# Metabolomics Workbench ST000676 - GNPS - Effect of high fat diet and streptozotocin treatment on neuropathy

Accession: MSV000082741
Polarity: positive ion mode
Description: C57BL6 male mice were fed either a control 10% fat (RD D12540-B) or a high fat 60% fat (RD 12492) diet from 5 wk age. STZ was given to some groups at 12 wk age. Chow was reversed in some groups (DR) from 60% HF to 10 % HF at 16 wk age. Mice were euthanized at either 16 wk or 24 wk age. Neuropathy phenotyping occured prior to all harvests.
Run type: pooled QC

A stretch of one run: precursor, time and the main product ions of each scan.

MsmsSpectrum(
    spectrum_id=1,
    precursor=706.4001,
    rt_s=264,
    peak_list=[(706.4028, 100), (689.4888, 4), (689.4429, 7), (671.5091, 5), (671.4118, 10), (660.1625, 5), (660.1264, 12), (644.8640, 5), (616.1736, 10), (613.4874, 7), (582.8098, 4), (428.2831, 9), (427.2790, 8), (413.2809, 5), (413.2669, 7), (413.2440, 3), (316.2913, 3), (316.1852, 5), (302.1389, 4), (301.1337, 6), (184.0731, 7), (88.1106, 12)]
)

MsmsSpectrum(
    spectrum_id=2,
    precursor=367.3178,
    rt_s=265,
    peak_list=[(367.3173, 72), (322.3092, 6), (280.0943, 3), (89.1157, 38), (88.1129, 100)]
)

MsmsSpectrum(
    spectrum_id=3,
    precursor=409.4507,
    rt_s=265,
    peak_list=[(409.4512, 100), (392.2870, 30), (391.2844, 1), (280.1638, 3), (279.1580, 2), (262.1505, 1), (241.2640, 1), (213.2324, 1), (168.0385, 3), (167.0332, 5), (150.0264, 15), (149.0226, 31), (113.1318, 1), (71.0860, 1), (57.0721, 1)]
)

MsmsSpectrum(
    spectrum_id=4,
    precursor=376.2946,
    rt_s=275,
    peak_list=[(359.3232, 100), (359.2438, 6), (359.2077, 12), (341.3103, 90), (341.2980, 83), (341.2116, 11), (341.1963, 23), (267.2599, 15), (256.9827, 10), (256.9618, 35), (153.0956, 4), (88.1123, 26), (81.0677, 8), (57.0738, 9)]
)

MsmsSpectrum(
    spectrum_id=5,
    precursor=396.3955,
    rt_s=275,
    peak_list=[(396.3940, 100), (351.3417, 3), (295.1892, 2), (59.0622, 93)]
)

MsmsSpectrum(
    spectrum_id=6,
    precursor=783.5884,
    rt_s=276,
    peak_list=[(783.5889, 78), (766.5718, 48), (748.5671, 4), (498.2892, 51), (480.2782, 100), (464.2833, 4), (462.2685, 24), (393.2967, 5), (355.2696, 4), (337.2568, 5), (126.0207, 3)]
)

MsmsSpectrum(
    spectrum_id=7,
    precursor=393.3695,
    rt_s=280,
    peak_list=[(393.3737, 16), (281.1685, 16), (280.1599, 9), (263.1560, 4), (169.0375, 8), (168.0380, 11), (167.0332, 12), (151.0280, 49), (150.0263, 100), (149.0229, 86), (114.1352, 2), (113.1322, 3), (109.1020, 13), (71.0872, 4), (57.0728, 3)]
)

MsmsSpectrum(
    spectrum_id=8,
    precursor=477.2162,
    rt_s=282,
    peak_list=[(477.2174, 8), (417.1602, 100), (361.0971, 37), (335.1782, 53), (305.0347, 15), (279.1152, 25), (271.2043, 18), (243.1742, 5), (223.0516, 15), (215.1414, 10), (213.1644, 3), (193.0423, 2), (159.0814, 2)]
)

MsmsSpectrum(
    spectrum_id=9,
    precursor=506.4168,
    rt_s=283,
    peak_list=[(506.4157, 100), (489.4358, 3), (489.4111, 60), (489.3027, 28), (489.2222, 60), (489.1944, 12), (471.3802, 9), (471.2531, 6), (433.2530, 15), (433.1576, 48), (433.1364, 15), (377.1889, 12), (377.0948, 77), (377.0569, 5), (321.1152, 5), (321.0431, 28), (321.0212, 18), (243.1726, 9), (227.1990, 52), (147.0228, 7), (88.1133, 74)]
)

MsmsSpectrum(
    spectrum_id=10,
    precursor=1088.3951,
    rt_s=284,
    peak_list=[(1088.3954, 42), (1028.2388, 2), (645.3002, 4), (644.2917, 31), (643.2930, 57), (638.3366, 6), (621.3107, 6), (616.1794, 100), (468.3202, 3), (468.2503, 21), (468.2331, 3), (468.1797, 3), (467.3684, 2), (467.2510, 17), (467.2326, 9)]
)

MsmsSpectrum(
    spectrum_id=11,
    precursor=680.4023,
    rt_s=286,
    peak_list=[(678.2010, 3), (621.3119, 100), (565.2496, 16), (509.1846, 18), (453.1221, 4), (335.1792, 4), (279.1146, 2), (60.0662, 2), (59.0632, 21)]
)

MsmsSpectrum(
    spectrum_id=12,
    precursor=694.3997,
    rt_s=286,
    peak_list=[(694.3997, 100), (692.1900, 1), (621.3102, 4), (579.5357, 30), (509.1795, 1), (407.2491, 1), (74.0978, 12)]
)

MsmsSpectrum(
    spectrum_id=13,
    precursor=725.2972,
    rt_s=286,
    peak_list=[(725.2941, 48), (684.2378, 5), (643.2928, 100), (624.3192, 7), (623.3097, 4), (622.3207, 3)]
)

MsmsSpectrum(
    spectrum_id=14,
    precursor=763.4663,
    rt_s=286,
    peak_list=[(722.2535, 2), (721.3275, 3), (721.2907, 2), (703.2948, 37), (643.2892, 10), (621.3027, 4), (616.1673, 3), (565.2427, 2), (143.1540, 100), (143.1180, 9), (142.1333, 2)]
)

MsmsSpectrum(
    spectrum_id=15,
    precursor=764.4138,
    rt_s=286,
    peak_list=[(764.4213, 19), (704.3045, 5), (663.3205, 16), (621.3107, 100), (579.5424, 2), (565.2485, 13), (509.1855, 9), (335.1771, 2), (306.2804, 3), (144.1549, 2), (144.1059, 3), (143.1535, 9), (102.0914, 3)]
)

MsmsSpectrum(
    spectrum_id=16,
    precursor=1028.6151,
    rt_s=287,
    peak_list=[(1028.6147, 19), (638.3377, 47), (621.3104, 100), (565.2455, 7), (509.1860, 3), (391.2852, 3)]
)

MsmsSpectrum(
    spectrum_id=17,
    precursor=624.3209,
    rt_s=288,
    peak_list=[(624.3208, 100), (568.2567, 15), (567.2537, 4), (512.1943, 18), (511.1906, 12), (510.1909, 2), (456.1309, 4), (455.1281, 4), (454.1267, 1), (435.1577, 1), (338.1863, 1), (337.1838, 2), (336.1810, 2), (335.1772, 1), (281.1207, 2), (280.1176, 2), (279.1148, 1), (273.2109, 1), (272.2089, 1), (225.0570, 1), (224.0551, 2), (223.0511, 2)]
)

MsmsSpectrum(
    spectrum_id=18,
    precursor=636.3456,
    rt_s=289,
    peak_list=[(622.3514, 3), (621.3103, 54), (619.6308, 3), (619.4808, 35), (619.2946, 100), (619.1830, 4), (601.4736, 6), (601.4527, 7), (577.4489, 2), (576.0067, 3), (565.2410, 10), (533.2407, 2), (509.1853, 11), (507.1857, 3), (391.2858, 3), (352.2534, 4), (337.1571, 16), (335.2485, 4), (335.1714, 3), (321.1667, 5), (265.0981, 5), (184.0725, 4)]
)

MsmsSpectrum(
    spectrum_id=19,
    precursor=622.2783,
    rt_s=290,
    peak_list=[(620.3336, 4), (566.2520, 83), (565.2499, 15), (510.1895, 100), (509.1864, 42), (454.1275, 30), (453.1227, 18), (434.1572, 7), (433.1539, 5), (398.0628, 6), (397.0616, 5), (336.1809, 19), (335.1780, 14), (280.1185, 14), (279.1147, 16), (272.2097, 13), (271.2059, 10), (241.0623, 2), (224.0553, 9), (223.0519, 18), (216.1460, 4), (215.1430, 5)]
)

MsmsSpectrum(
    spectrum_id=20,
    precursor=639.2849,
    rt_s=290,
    peak_list=[(622.3138, 100), (621.3122, 6), (566.2516, 31), (565.2490, 8), (510.1890, 24), (509.1859, 15), (454.1270, 8), (453.1233, 6), (336.1816, 8), (335.1779, 6), (280.1185, 4), (279.1151, 5), (272.2095, 4), (271.2062, 4), (224.0553, 2), (223.0521, 4)]
)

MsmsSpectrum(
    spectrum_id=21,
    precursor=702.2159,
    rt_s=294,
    peak_list=[(702.2151, 100), (685.1780, 2), (667.2002, 3), (667.1718, 6), (644.2962, 2), (643.2963, 35), (616.1685, 2), (519.1425, 3), (503.1062, 2), (453.3686, 2), (445.1161, 28), (429.0894, 29), (415.0348, 2), (371.1010, 44), (355.0712, 38), (341.0184, 16), (315.0933, 3), (297.0823, 6), (281.0515, 11), (266.9950, 4), (223.0630, 10), (184.0731, 13)]
)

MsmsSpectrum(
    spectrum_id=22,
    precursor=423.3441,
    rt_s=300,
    peak_list=[(423.3444, 100), (405.3396, 13), (391.3253, 11), (381.3281, 6), (373.3227, 3), (321.2503, 3), (307.2226, 4), (293.2150, 3), (279.1938, 4), (265.1835, 4), (251.1624, 7), (247.1708, 4), (233.1581, 3), (223.1315, 3), (219.1416, 5), (215.1409, 5), (191.1046, 5), (179.1099, 4), (177.0898, 10), (165.0890, 10), (163.0747, 3), (151.0740, 6)]
)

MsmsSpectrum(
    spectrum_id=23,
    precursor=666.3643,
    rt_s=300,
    peak_list=[(666.3652, 100), (649.5549, 1), (649.4630, 1), (649.3394, 15), (621.3113, 31), (565.2260, 2), (509.1863, 2), (453.1173, 1), (388.3391, 1), (371.3379, 1), (371.3053, 1), (369.3475, 4), (333.1560, 1), (133.0679, 1), (119.0850, 1)]
)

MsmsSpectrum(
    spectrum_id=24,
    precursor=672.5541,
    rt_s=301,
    peak_list=[(672.5540, 100), (655.5284, 2), (655.5002, 1), (655.4735, 1), (655.3220, 2), (637.5108, 2), (614.1803, 1), (432.3093, 14), (414.2961, 5), (394.3026, 2), (393.3060, 1), (389.2678, 19), (371.2574, 16), (355.2710, 1), (353.2514, 13), (335.2368, 3), (325.2537, 1), (307.2422, 2), (297.2486, 1), (271.2053, 1), (253.2008, 1), (253.1844, 1)]
)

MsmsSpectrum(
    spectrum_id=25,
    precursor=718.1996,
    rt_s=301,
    peak_list=[(718.2011, 23), (617.1857, 3), (616.1736, 100), (557.1678, 2), (185.0760, 2), (184.0730, 13)]
)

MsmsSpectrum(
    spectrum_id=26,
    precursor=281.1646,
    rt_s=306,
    peak_list=[(281.1633, 25), (207.0908, 17), (206.0887, 9), (205.0848, 3), (151.0278, 100), (150.0257, 79), (149.0224, 51), (123.0328, 3), (122.0312, 3), (121.0292, 2)]
)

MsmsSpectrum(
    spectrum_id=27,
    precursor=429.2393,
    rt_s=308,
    peak_list=[(429.2450, 100), (412.3819, 1), (366.9080, 2), (322.9423, 2), (297.0269, 1), (205.1254, 2), (191.1053, 2), (173.1343, 1), (165.0904, 10), (163.1140, 1), (59.0626, 1)]
)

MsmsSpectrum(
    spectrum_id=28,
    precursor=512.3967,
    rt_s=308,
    peak_list=[(512.3988, 100), (510.7576, 5), (495.3826, 18), (495.3619, 12), (477.3471, 8), (467.3813, 9), (449.3776, 4), (449.3568, 17), (435.3508, 41), (421.3794, 4), (409.3355, 14), (407.3494, 31), (391.3562, 20), (381.3271, 8), (379.3572, 26), (375.3275, 10), (373.3419, 6), (373.3147, 4), (327.2055, 5), (315.3006, 4), (125.0606, 7), (88.1148, 4)]
)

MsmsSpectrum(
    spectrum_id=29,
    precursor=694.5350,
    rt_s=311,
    peak_list=[(694.5351, 33), (579.5334, 100), (415.2746, 2)]
)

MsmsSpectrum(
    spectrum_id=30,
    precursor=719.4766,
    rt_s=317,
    peak_list=[(719.4752, 27), (702.4510, 22), (660.1363, 3), (618.1786, 3), (617.1766, 100), (616.1785, 17), (558.1619, 2), (496.2817, 3), (441.2937, 3), (219.1736, 20), (184.0731, 32)]
)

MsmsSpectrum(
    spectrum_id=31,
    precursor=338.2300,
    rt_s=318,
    peak_list=[(321.3097, 9), (303.2316, 5), (280.1763, 2), (280.0937, 5), (279.0852, 5), (60.0823, 15), (60.0662, 9), (59.0629, 100)]
)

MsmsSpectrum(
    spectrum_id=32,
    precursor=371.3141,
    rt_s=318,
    peak_list=[(371.3195, 91), (362.2661, 19), (355.2106, 7), (354.3772, 24), (354.3418, 36), (353.3359, 9), (353.2409, 26), (312.3333, 13), (312.3245, 22), (312.1387, 13), (279.0753, 8), (268.9751, 100), (259.1841, 20), (228.1278, 8), (166.9581, 57), (164.9551, 13), (162.9433, 37), (147.0634, 50), (129.0502, 28), (111.0459, 13), (101.0611, 8), (59.0628, 72)]
)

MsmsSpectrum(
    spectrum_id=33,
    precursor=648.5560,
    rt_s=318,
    peak_list=[(631.5760, 3), (631.5505, 6), (631.5170, 10), (619.1592, 3), (530.1306, 3), (512.3250, 3), (488.4146, 3), (391.2864, 100), (373.2723, 73), (355.2618, 67), (337.2582, 15), (258.2857, 3), (159.1179, 4)]
)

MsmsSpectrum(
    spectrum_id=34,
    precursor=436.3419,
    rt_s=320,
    peak_list=[(436.3366, 100), (419.3674, 1), (419.3210, 23), (395.0950, 18), (391.2818, 36), (391.2612, 1), (377.1378, 21), (376.1498, 4), (279.1548, 12), (261.0388, 4), (217.0487, 2), (167.0327, 6), (149.0232, 29), (88.1151, 2), (71.0892, 7), (59.0626, 2), (57.0728, 5)]
)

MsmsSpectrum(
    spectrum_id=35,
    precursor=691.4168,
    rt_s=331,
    peak_list=[(691.4128, 40), (689.3660, 4), (673.5637, 3), (413.2662, 69), (301.1397, 21), (186.0766, 14), (185.0768, 33), (184.0729, 100)]
)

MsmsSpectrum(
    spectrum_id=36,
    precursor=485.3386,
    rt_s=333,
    peak_list=[(485.3420, 100), (467.4575, 3), (467.3632, 2), (467.3381, 8), (452.3205, 2), (207.1006, 1), (173.0605, 1), (88.1086, 1), (59.0617, 15)]
)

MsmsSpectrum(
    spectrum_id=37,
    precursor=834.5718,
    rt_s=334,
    peak_list=[(817.5593, 7), (776.5723, 16), (776.5307, 33), (752.5182, 100), (749.5585, 7), (733.5569, 5), (717.4589, 5), (693.4711, 12), (693.4263, 16), (689.4836, 7), (651.5200, 5), (649.5168, 78), (641.5398, 9), (641.5144, 7), (569.4572, 10), (561.3051, 9), (489.2927, 6), (427.3725, 12), (385.2782, 8), (313.2724, 47), (311.2363, 8), (184.0708, 10)]
)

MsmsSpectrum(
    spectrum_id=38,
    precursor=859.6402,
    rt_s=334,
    peak_list=[(859.6294, 82), (469.3633, 15), (413.2652, 100)]
)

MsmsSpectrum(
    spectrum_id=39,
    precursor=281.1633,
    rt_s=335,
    peak_list=[(281.1647, 26), (207.0909, 19), (206.0900, 10), (205.0893, 4), (151.0288, 100), (150.0267, 82), (149.0230, 55), (123.0335, 3), (122.0324, 5), (121.0281, 5)]
)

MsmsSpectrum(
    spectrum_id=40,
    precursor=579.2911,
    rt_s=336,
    peak_list=[(579.2946, 19), (301.1405, 100)]
)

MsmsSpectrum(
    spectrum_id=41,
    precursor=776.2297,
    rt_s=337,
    peak_list=[(776.2268, 100), (741.1978, 13), (731.5490, 3), (731.5255, 2), (730.5350, 17), (717.4494, 43), (614.1714, 3), (593.4490, 32), (571.4736, 3), (519.1334, 4), (503.1086, 7), (445.1188, 19), (429.0877, 14), (371.1006, 34), (355.0723, 25), (341.0189, 9), (297.0806, 7), (281.0510, 11), (266.9984, 4), (223.0632, 5), (184.0739, 12), (146.9837, 3)]
)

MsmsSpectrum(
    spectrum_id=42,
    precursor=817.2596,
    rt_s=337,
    peak_list=[(817.2656, 67), (806.5477, 11), (805.5793, 9), (800.5609, 11), (800.5300, 19), (800.4955, 13), (769.4592, 4), (744.4545, 10), (730.5312, 100), (688.4222, 5), (688.3882, 10), (632.3347, 8), (582.3481, 10), (576.2632, 6), (526.2983, 8), (470.2242, 17), (318.1811, 4), (220.1810, 6), (219.1725, 44), (184.0715, 24), (179.1060, 20), (59.0619, 5)]
)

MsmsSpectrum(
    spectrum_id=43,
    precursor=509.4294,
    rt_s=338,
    peak_list=[(509.4282, 100), (492.4269, 2), (491.4768, 6), (451.3791, 22), (450.3502, 3), (422.2534, 3), (409.3408, 2), (409.3273, 3), (391.3285, 2), (391.2707, 3), (391.2623, 1), (373.3131, 2), (321.2451, 1), (301.1484, 6), (293.2146, 2), (247.1645, 2), (191.1105, 2), (149.0175, 2), (141.1597, 1), (119.0272, 13), (118.1265, 1), (59.0627, 27)]
)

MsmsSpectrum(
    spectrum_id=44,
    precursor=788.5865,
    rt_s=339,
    peak_list=[(788.5786, 56), (730.5365, 100), (599.5019, 3), (184.0733, 12)]
)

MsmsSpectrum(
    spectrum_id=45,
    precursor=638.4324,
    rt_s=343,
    peak_list=[(638.4302, 43), (621.3082, 100), (565.2496, 15), (509.1832, 20), (453.1303, 4), (335.1772, 5), (309.2795, 3), (279.1170, 4), (271.2043, 2), (255.2288, 3), (223.0492, 4), (88.1123, 8)]
)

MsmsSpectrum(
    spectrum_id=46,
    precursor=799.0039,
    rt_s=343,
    peak_list=[(782.5663, 18), (781.5717, 14), (756.5557, 11), (476.3118, 8), (392.2941, 23), (391.2841, 100), (279.1606, 9), (261.1520, 4), (219.1707, 4), (185.0749, 5), (184.0719, 89), (167.0266, 12), (149.0271, 16)]
)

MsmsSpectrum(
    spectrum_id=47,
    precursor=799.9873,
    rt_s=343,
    peak_list=[(783.5231, 31), (782.5979, 7), (780.5560, 10), (756.5720, 27), (756.5324, 10), (616.5281, 3), (518.3374, 8), (518.3117, 8), (497.3323, 11), (477.3072, 3), (476.3036, 24), (392.2819, 65), (391.2795, 24), (219.1712, 21), (185.0701, 3), (184.0716, 100), (167.0421, 5), (149.0210, 9)]
)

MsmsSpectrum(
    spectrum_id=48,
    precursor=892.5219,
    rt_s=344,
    peak_list=[(892.5247, 99), (875.5484, 26), (834.5715, 4), (833.4750, 3), (833.4410, 6), (830.5005, 3), (807.5096, 3), (805.5510, 52), (804.5467, 6), (615.5238, 100), (614.5246, 26), (613.5182, 18), (612.3177, 2), (542.3201, 6), (328.2918, 3), (327.2967, 2), (184.0729, 5)]
)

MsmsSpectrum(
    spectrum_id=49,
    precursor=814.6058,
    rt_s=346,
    peak_list=[(814.5955, 30), (756.5521, 100), (755.4547, 3), (631.4676, 2), (184.0732, 11)]
)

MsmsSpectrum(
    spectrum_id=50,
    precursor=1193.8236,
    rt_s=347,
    peak_list=[(1193.8103, 100), (854.5445, 2), (853.5488, 18), (852.5496, 30), (831.5771, 4), (830.5660, 43), (827.5389, 3), (826.5449, 3), (806.5658, 4), (805.5516, 3), (804.5443, 5), (803.5518, 11), (802.5756, 2), (802.5405, 11), (801.5511, 4), (780.5525, 9), (779.5363, 27), (778.5298, 54), (757.5605, 5), (756.5516, 39), (719.4615, 6), (184.0753, 2)]
)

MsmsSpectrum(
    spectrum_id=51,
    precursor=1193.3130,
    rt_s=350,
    peak_list=[(1193.3185, 100), (1162.3047, 3), (853.5636, 5), (853.5361, 4), (852.5490, 15), (830.5690, 7), (829.5412, 4), (828.5682, 5), (828.5464, 11), (827.5552, 3), (804.5608, 7), (803.5651, 3), (803.5300, 11), (802.5356, 28), (780.5534, 11), (779.5350, 6), (778.5306, 20), (743.4609, 3), (727.5664, 3), (726.5643, 12), (725.5506, 19), (703.5715, 9)]
)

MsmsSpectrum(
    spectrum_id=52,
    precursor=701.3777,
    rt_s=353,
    peak_list=[(684.5084, 36), (684.4668, 8), (684.4427, 4), (550.4144, 7), (415.3402, 12), (184.0734, 100)]
)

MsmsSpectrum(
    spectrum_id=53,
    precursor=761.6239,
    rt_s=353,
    peak_list=[(703.5741, 100), (184.0732, 25)]
)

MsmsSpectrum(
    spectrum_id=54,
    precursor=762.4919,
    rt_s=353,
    peak_list=[(704.5768, 100), (703.5717, 7), (621.4870, 13), (551.5003, 3), (502.3352, 3), (185.0758, 3), (184.0725, 19)]
)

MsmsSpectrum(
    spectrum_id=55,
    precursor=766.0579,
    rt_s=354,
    peak_list=[(766.0551, 21), (746.4762, 3), (727.5786, 3), (727.5530, 3), (726.5591, 19), (725.5520, 100), (724.2209, 2), (708.5350, 2), (707.5396, 4), (707.4648, 5), (704.5776, 10), (703.5752, 75), (667.5118, 2), (667.4814, 4), (666.4855, 21), (645.4840, 7), (645.4576, 3), (625.5120, 5), (583.4718, 5), (542.4905, 9), (184.0737, 30)]
)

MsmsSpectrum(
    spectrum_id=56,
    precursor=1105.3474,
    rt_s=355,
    peak_list=[(1105.3387, 37), (805.5579, 5), (804.5793, 3), (804.5440, 16), (783.5610, 2), (782.5645, 13), (726.5596, 19), (725.5551, 83), (704.5789, 16), (703.5753, 100), (667.4771, 2), (666.4828, 11), (184.0741, 13)]
)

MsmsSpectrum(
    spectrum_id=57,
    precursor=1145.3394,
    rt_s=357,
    peak_list=[(1145.3239, 100), (828.5422, 8), (807.5880, 6), (806.5643, 6), (805.5521, 18), (804.5443, 40), (783.5640, 10), (782.5760, 8), (782.5464, 6), (779.5428, 15), (778.5367, 40), (757.5523, 6), (756.5489, 37), (744.5437, 8), (729.5200, 6), (728.5184, 8), (727.5593, 6), (726.5647, 26), (725.5546, 42), (704.5736, 21), (703.5720, 32), (184.0724, 10)]
)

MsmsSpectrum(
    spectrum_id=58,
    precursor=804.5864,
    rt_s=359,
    peak_list=[(801.9807, 5), (746.5573, 6), (745.4758, 100), (621.4841, 76), (599.4998, 15), (184.0726, 14), (146.9807, 8)]
)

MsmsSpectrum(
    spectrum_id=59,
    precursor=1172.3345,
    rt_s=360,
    peak_list=[(1172.3176, 100), (828.5583, 7), (806.5888, 6), (806.5554, 10), (805.5899, 6), (805.5519, 23), (804.5479, 42), (784.5720, 12), (783.5786, 16), (783.5425, 5), (782.5650, 39), (780.5319, 11), (779.5547, 8), (779.5225, 9), (778.5308, 26), (766.5388, 5), (758.5672, 10), (757.5648, 8), (756.5617, 13), (756.5338, 6), (746.4966, 7), (184.0741, 7)]
)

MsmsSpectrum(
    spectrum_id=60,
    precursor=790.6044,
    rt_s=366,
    peak_list=[(732.5517, 100), (404.3895, 14), (369.3501, 47), (184.0726, 14)]
)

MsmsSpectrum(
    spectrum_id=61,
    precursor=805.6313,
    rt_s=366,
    peak_list=[(804.0188, 2), (803.9901, 2), (184.0726, 100), (124.9994, 3)]
)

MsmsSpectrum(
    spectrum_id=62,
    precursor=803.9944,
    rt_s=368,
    peak_list=[(786.5504, 10), (784.5793, 33), (784.5572, 19), (783.5721, 97), (783.5356, 9), (782.6257, 8), (782.6059, 5), (782.5678, 52), (782.5330, 2), (745.4949, 5), (745.4673, 9), (663.5616, 2), (663.5216, 5), (621.4875, 19), (220.1740, 12), (219.1757, 6), (185.0770, 14), (184.0719, 100)]
)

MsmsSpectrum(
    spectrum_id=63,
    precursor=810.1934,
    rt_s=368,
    peak_list=[(808.0074, 3), (807.5720, 3), (187.0804, 5), (186.0775, 30), (185.0763, 40), (184.0733, 100), (124.9996, 3)]
)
